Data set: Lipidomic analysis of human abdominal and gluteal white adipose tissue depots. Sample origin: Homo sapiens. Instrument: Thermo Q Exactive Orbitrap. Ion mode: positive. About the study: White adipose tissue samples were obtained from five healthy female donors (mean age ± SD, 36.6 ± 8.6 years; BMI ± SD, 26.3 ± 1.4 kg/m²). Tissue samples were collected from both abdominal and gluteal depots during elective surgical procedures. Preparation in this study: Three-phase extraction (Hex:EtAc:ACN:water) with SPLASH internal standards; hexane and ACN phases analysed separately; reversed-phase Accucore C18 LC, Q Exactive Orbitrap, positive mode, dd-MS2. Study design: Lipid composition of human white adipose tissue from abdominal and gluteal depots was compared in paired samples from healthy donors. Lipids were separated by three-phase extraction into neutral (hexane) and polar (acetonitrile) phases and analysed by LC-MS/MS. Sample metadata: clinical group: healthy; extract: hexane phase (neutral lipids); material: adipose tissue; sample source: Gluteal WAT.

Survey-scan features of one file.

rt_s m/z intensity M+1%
1961 368.8836 1.3e6 -
1961 504.8593 1.1e6 -
1961 572.8470 8.4e5 -
1961 640.8344 6.6e5 -
1961 708.8215 5.7e5 -
1961 776.8091 4.8e5 -
1961 844.7964 3.3e5 -
1961 912.7837 3.3e5 -
1961 980.7706 2.8e5 -
1961 739.8366 2.3e5 -
1961 399.1789 2.1e5 -
1961 1048.7582 1.9e5 -
1961 261.1314 9.8e4 -
1964 408.9205 2.3e5 -
1964 680.8701 1.2e5 -
1967 612.8824 1.3e5 -
1967 292.1720 1.1e5 -
1967 816.8448 9.7e4 -
1967 748.8580 9.5e4 -
1967 918.7412 6.6e4 -
1969 272.9451 2.9e5 13
1969 340.9317 1.7e5 -
1969 476.9082 1.7e5 -
1969 578.8036 1.6e5 -
1969 544.8957 1.5e5 -
1969 550.8528 1.1e5 -
1969 646.7894 1.1e5 -
1969 714.7790 1.1e5 -
1969 254.1394 1.0e5 -
1969 618.8403 8.8e4 -
1969 252.1602 8.4e4 -
1969 252.1237 5.7e4 -
1969 453.8621 5.6e4 -
1969 385.8739 5.6e4 -
1972 374.8402 2.7e5 -
1972 442.8281 2.3e5 -
1972 510.8160 1.8e5 -
1972 482.8654 1.2e5 -
1972 638.2052 7.7e4 -
1972 686.8272 7.3e4 -
1972 516.7728 6.8e4 -
1972 691.0370 6.6e4 -
1972 620.5951 6.6e4 -
1972 629.5989 5.9e4 -
1972 682.2316 5.8e4 -
1972 647.0106 5.6e4 -
1972 629.4006 5.3e4 -
1972 317.8863 5.3e4 -
1975 306.8525 4.2e5 -
1975 424.8980 1.8e5 -
1975 278.9016 1.7e5 -
1975 346.8893 1.6e5 -
1975 414.8776 1.4e5 -
1975 492.8858 1.3e5 -
1975 426.8025 1.2e5 -
1975 566.8301 1.1e5 -
1975 634.8178 9.9e4 -
1975 448.7847 7.7e4 -
1975 608.2208 7.3e4 -
1975 420.8346 7.1e4 -
1975 322.8265 6.4e4 -
1975 578.8705 6.2e4 -
1975 702.8051 6.2e4 -
1975 488.8219 6.1e4 -
1975 700.2435 6.1e4 -
1975 556.8095 5.6e4 -
1975 593.7127 5.5e4 -
1975 647.2115 5.4e4 -
1975 717.4527 4.8e4 -
1975 655.6149 4.3e4 -
1975 848.2816 4.2e4 -
1975 647.4111 4.1e4 -
1975 416.3187 3.6e4 -
1975 768.6359 3.4e4 -
1975 517.3950 3.2e4 -
1977 284.8706 3.0e5 -
1977 262.8887 2.3e5 -
1977 430.8546 2.1e5 -
1977 498.8424 1.4e5 -
1977 404.8203 1.3e5 -
1977 382.8382 1.3e5 -
1977 352.8459 1.1e5 -
1977 504.7991 9.5e4 -
1977 601.0505 7.2e4 -
1977 572.7867 7.1e4 -
1977 673.4272 6.4e4 -
1977 640.7737 6.2e4 -
1977 708.8481 6.0e4 -
1977 586.3757 5.9e4 -
1977 270.9717 5.8e4 -
1977 699.8421 5.5e4 -
1977 665.0226 3.8e4 -
1980 368.8232 2.0e5 -
1980 436.8111 1.3e5 -
1980 615.5585 7.3e4 -
1980 544.8360 6.5e4 -
1980 652.2472 6.0e4 -
1980 510.7555 5.8e4 -
1980 656.0163 5.7e4 -
1980 330.8635 5.7e4 -
1980 659.7521 5.5e4 -
1980 709.0487 5.1e4 -
1980 664.6210 4.9e4 -
1980 637.9061 4.9e4 -
1980 612.8230 4.7e4 -
1980 538.8790 4.6e4 -
1980 622.8442 4.5e4 -
1980 717.6534 4.1e4 -
1980 826.2680 3.9e4 -
1980 622.7286 3.8e4 161
1983 402.9036 1.0e5 -
1983 476.8489 8.3e4 -
1983 408.8610 7.0e4 -
1983 623.2306 6.1e4 -
1983 708.6469 5.6e4 -
1983 744.0694 5.3e4 -
1983 482.8051 5.0e4 -
1983 628.8005 4.8e4 -
1983 667.0896 4.1e4 -
1983 550.7927 3.9e4 -
1983 558.4383 3.8e4 -
1983 505.3945 3.6e4 -
1986 420.7844 8.4e4 -
1986 470.8922 7.2e4 -
1986 630.4013 6.8e4 -
1986 593.5455 6.5e4 -
1986 378.8408 4.3e4 -
1986 540.7349 3.9e4 -
1986 726.2580 3.9e4 -
1986 608.0540 3.4e4 114
1988 498.7820 7.6e4 -
1988 593.3789 6.5e4 -
1988 615.7258 6.5e4 -
1988 566.7700 5.6e4 -
1988 538.8153 5.2e4 -
1988 414.8178 3.9e4 -
1988 560.4179 3.6e4 -
1991 430.7940 1.3e5 -
1991 334.9156 1.1e5 -
1991 346.8412 1.1e5 -
1991 398.8028 6.5e4 -
1991 664.8222 6.3e4 -
1991 630.2337 6.1e4 -
1991 586.2079 6.1e4 -
1991 837.7747 5.5e4 -
1991 381.8993 4.8e4 -
1991 752.6752 4.4e4 -
1991 606.8051 4.4e4 -
1991 376.8211 3.9e4 -
1991 690.7714 3.6e4 -
1994 326.9859 5.3e4 -
1994 338.9119 5.0e4 -
1994 313.9112 4.4e4 -
1994 417.8479 4.0e4 -
1994 310.8530 3.3e4 -
1994 838.7502 3.1e4 -
1994 285.1703 3.1e4 -
1994 514.3766 3.1e4 -
1997 403.8329 5.9e4 -
1997 645.0761 5.8e4 -
1997 825.7752 3.7e4 -
1997 628.4819 3.1e4 -
1999 622.8961 6.7e4 -
1999 300.0249 6.6e4 -
1999 400.9298 3.8e4 -
1999 266.9281 3.3e4 -
1999 260.0021 3.1e4 -
2002 292.9428 5.7e4 -
2002 644.9093 4.8e4 -
2002 532.8624 4.8e4 -
2002 357.9558 4.3e4 -
2002 614.5034 4.3e4 -
2002 280.9939 4.0e4 -
2002 284.9387 3.8e4 -
2002 735.0635 3.7e4 -
2002 315.9087 3.6e4 -
2002 766.6206 3.1e4 -
2002 367.2488 3.0e4 -
2005 464.8744 7.7e4 -
2005 456.9442 4.5e4 -
2005 376.8719 3.7e4 -
2005 316.2490 3.4e4 -
2005 653.5567 3.4e4 -
2005 358.2956 3.3e4 -
2005 437.9136 3.2e4 -
2008 348.9200 5.3e4 -
2008 459.8476 4.4e4 -
2008 546.8660 4.0e4 -
2008 616.7667 3.6e4 -
2008 515.4150 3.2e4 -
2008 585.5298 3.1e4 -
2010 307.9548 6.1e4 -
2013 542.8234 4.0e4 -
2013 527.8344 3.8e4 -
2013 530.3720 3.6e4 -
2013 436.9296 3.3e4 -
2013 628.7401 3.3e4 -
2016 490.4136 3.2e4 -
2018 274.9757 5.3e4 -
2018 279.0330 4.7e4 -
2018 445.9608 4.4e4 -
2018 370.9156 4.3e4 -
2018 519.9046 3.5e4 -
2018 335.0332 3.5e4 -
2018 300.2622 3.5e4 -
2018 310.2234 3.3e4 -
2018 410.9512 3.3e4 -
2018 288.1813 3.1e4 -
2021 678.7977 4.3e4 -
2021 252.2042 3.4e4 -
2021 304.1550 2.8e4 -
2024 316.1550 3.2e4 -
2026 586.4339 3.8e4 -
2026 325.9175 3.0e4 -
2029 549.3812 3.5e4 -
2029 391.9200 3.2e4 -
2029 372.3111 3.0e4 -
2029 314.1968 2.9e4 -
2029 274.2018 2.8e4 -
2029 818.5761 2.7e4 -
2032 272.1863 3.7e4 -
2034 486.8085 4.4e4 -
2034 354.2730 3.0e4 -
2037 644.9089 4.9e4 -
2037 392.2889 3.6e4 -
2037 671.5666 3.3e4 -
2037 527.8699 3.3e4 -
2037 906.8445 2.7e4 -
2040 284.2228 3.5e4 -
2040 836.7370 3.2e4 -
2043 347.8994 4.1e4 -
2045 637.4044 4.3e4 -
2045 615.8930 4.2e4 -
2045 362.2545 4.0e4 -
2045 505.3939 3.5e4 -
2045 313.9615 3.4e4 -
2045 460.2707 3.2e4 -
2045 354.8859 2.7e4 -
2048 637.5627 4.5e4 -
2048 838.7496 3.3e4 -
2048 837.7739 2.8e4 -
2051 316.2489 3.3e4 -
2051 696.4397 3.3e4 -
2051 440.3185 3.3e4 -
2053 351.8963 2.9e4 -
2056 391.3258 3.2e4 -
2056 416.3025 2.5e4 -
2059 844.7414 3.2e4 -
2062 470.8223 3.3e4 -
2064 633.8173 3.6e4 -
2064 645.2431 3.2e4 -
2064 331.0028 3.0e4 -
2067 600.4500 3.2e4 -
2067 332.9923 2.9e4 -
2067 916.7983 2.8e4 -
2070 754.6208 3.8e4 -
2070 272.8767 3.3e4 -
2070 413.2670 3.1e4 -
2070 504.3548 2.8e4 -
2072 314.1475 3.1e4 -
2072 314.2411 3.1e4 -
2075 408.9096 2.6e4 -
2078 549.3812 5.4e4 -
2078 367.2481 3.3e4 -
2078 269.1388 2.8e4 -
2080 448.3645 3.0e4 -
2080 622.8440 3.0e4 -
2085 479.2628 2.9e4 -
